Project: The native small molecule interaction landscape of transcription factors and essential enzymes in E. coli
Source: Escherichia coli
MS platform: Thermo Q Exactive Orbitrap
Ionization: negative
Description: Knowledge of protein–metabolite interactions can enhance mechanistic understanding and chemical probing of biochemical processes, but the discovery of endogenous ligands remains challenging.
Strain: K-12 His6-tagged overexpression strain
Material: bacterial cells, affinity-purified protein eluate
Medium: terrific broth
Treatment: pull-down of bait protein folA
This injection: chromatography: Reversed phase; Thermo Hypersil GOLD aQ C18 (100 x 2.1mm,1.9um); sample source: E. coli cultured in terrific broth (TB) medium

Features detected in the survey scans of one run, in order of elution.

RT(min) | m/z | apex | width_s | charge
0.93 | 126.055 | 1.5e5 | 12 | -
0.93 | 114.018 | 1.3e5 | 6 | -
0.93 | 311.135 | 1.2e5 | 5 | -
0.93 | 158.045 | 1.1e5 | 5 | -
0.93 | 170.045 | 1.1e5 | 5 | -
0.93 | 207.050 | 9.5e4 | 5 | -
0.93 | 341.145 | 8.0e4 | 5 | -
0.95 | 127.075 | 1.9e5 | 8 | -
0.95 | 157.050 | 1.9e5 | 6 | -
0.95 | 231.087 | 1.8e5 | 7 | -
0.95 | 249.098 | 1.8e5 | 6 | -
0.95 | 143.034 | 1.8e5 | 6 | -
0.95 | 201.076 | 1.8e5 | 6 | -
0.95 | 358.796 | 1.8e5 | 5 | -
0.95 | 156.102 | 1.7e5 | 4 | -
0.95 | 198.076 | 1.7e5 | 4 | -
0.95 | 478.732 | 1.6e5 | 5 | -
0.95 | 128.034 | 1.6e5 | 6 | -
0.95 | 219.087 | 1.5e5 | 6 | -
0.95 | 260.863 | 1.5e5 | 5 | -
0.95 | 217.071 | 1.4e5 | 5 | -
0.95 | 138.018 | 1.4e5 | 9 | -
0.95 | 416.754 | 1.4e5 | 5 | -
0.95 | 140.107 | 1.3e5 | 8 | -
0.95 | 293.124 | 1.2e5 | 6 | -
0.95 | 198.040 | 1.1e5 | 6 | -
0.95 | 160.060 | 1.1e5 | 6 | -
0.95 | 199.060 | 9.7e4 | 5 | -
0.97 | 227.092 | 1.9e5 | 6 | -
0.97 | 210.918 | 1.8e5 | 7 | -
0.97 | 277.129 | 1.8e5 | 6 | -
0.97 | 268.877 | 1.8e5 | 6 | -
0.97 | 203.092 | 1.8e5 | 5 | -
0.97 | 215.092 | 1.7e5 | 9 | -
0.97 | 167.031 | 1.6e5 | 5 | -
0.97 | 168.029 | 1.5e5 | 5 | -
0.97 | 147.065 | 1.3e5 | 6 | -
0.97 | 295.819 | 1.3e5 | 9 | -
0.97 | 239.113 | 1.2e5 | 9 | -
0.97 | 295.140 | 1.2e5 | 8 | -
0.97 | 217.108 | 9.4e4 | 6 | -
0.99 | 111.007 | 8.6e4 | 8 | -
1.01 | 669.783 | 1.6e5 | 10 | -
1.03 | 694.793 | 1.9e5 | 5 | -
1.03 | 138.998 | 1.6e5 | 5 | -
1.05 | 762.788 | 1.9e5 | 7 | -
1.05 | 388.940 | 1.9e5 | 5 | -
1.05 | 1066.667 | 1.8e5 | 6 | -
1.05 | 641.835 | 1.8e5 | 6 | -
1.07 | 855.725 | 1.8e5 | 12 | -
1.07 | 850.775 | 1.7e5 | 7 | -
1.07 | 241.974 | 1.7e5 | 6 | -
1.07 | 832.738 | 1.7e5 | 5 | -
1.07 | 470.871 | 1.7e5 | 15 | -
1.07 | 780.237 | 1.6e5 | 8 | -
1.07 | 906.729 | 1.5e5 | 13 | -
1.07 | 959.667 | 1.5e5 | 14 | -
1.09 | 1080.679 | 1.9e5 | 6 | -
1.09 | 1036.164 | 1.9e5 | 6 | -
1.09 | 800.762 | 1.8e5 | 12 | -
1.09 | 793.752 | 1.8e5 | 6 | -
1.09 | 1070.646 | 1.8e5 | 9 | -
1.09 | 642.806 | 1.8e5 | 12 | -
1.09 | 792.742 | 1.8e5 | 10 | -
1.09 | 895.698 | 1.7e5 | 10 | 3
1.09 | 509.894 | 1.7e5 | 8 | -
1.09 | 601.841 | 1.7e5 | 6 | -
1.09 | 1076.643 | 1.6e5 | 14 | -
1.09 | 700.273 | 1.6e5 | 10 | 2
1.09 | 727.255 | 1.3e5 | 7 | -
1.11 | 295.946 | 1.9e5 | 14 | -
1.11 | 1195.598 | 1.9e5 | 10 | -
1.11 | 1017.664 | 1.7e5 | 9 | -
1.11 | 854.737 | 1.6e5 | 7 | -
1.11 | 401.910 | 1.6e5 | 9 | -
1.11 | 741.763 | 1.5e5 | 8 | -
1.11 | 567.829 | 1.4e5 | 9 | -
1.11 | 966.666 | 1.4e5 | 16 | -
1.13 | 898.203 | 1.9e5 | 8 | -
1.13 | 1182.607 | 1.7e5 | 9 | -
1.13 | 972.681 | 1.7e5 | 13 | -
1.15 | 833.742 | 1.7e5 | 10 | -
1.15 | 926.681 | 1.6e5 | 11 | -
1.15 | 886.725 | 1.5e5 | 12 | -
1.15 | 381.879 | 1.3e5 | 15 | -
1.17 | 845.222 | 1.9e5 | 9 | -
1.17 | 621.814 | 1.8e5 | 9 | -
1.17 | 808.722 | 1.4e5 | 9 | -
1.17 | 580.311 | 1.3e5 | 9 | 2
1.19 | 145.122 | 1.9e5 | 19 | -
1.19 | 860.701 | 1.8e5 | 11 | -
1.19 | 354.859 | 1.7e5 | 14 | -
1.19 | 125.899 | 1.4e5 | 29 | -
1.19 | 395.879 | 1.4e5 | 9 | -
1.19 | 389.876 | 1.4e5 | 16 | -
1.19 | 674.798 | 1.3e5 | 11 | -
1.19 | 246.942 | 1.2e5 | 15 | -
1.19 | 420.849 | 9.7e4 | 9 | -
1.19 | 626.810 | 9.7e4 | 14 | -
1.19 | 1032.645 | 8.1e4 | 9 | -
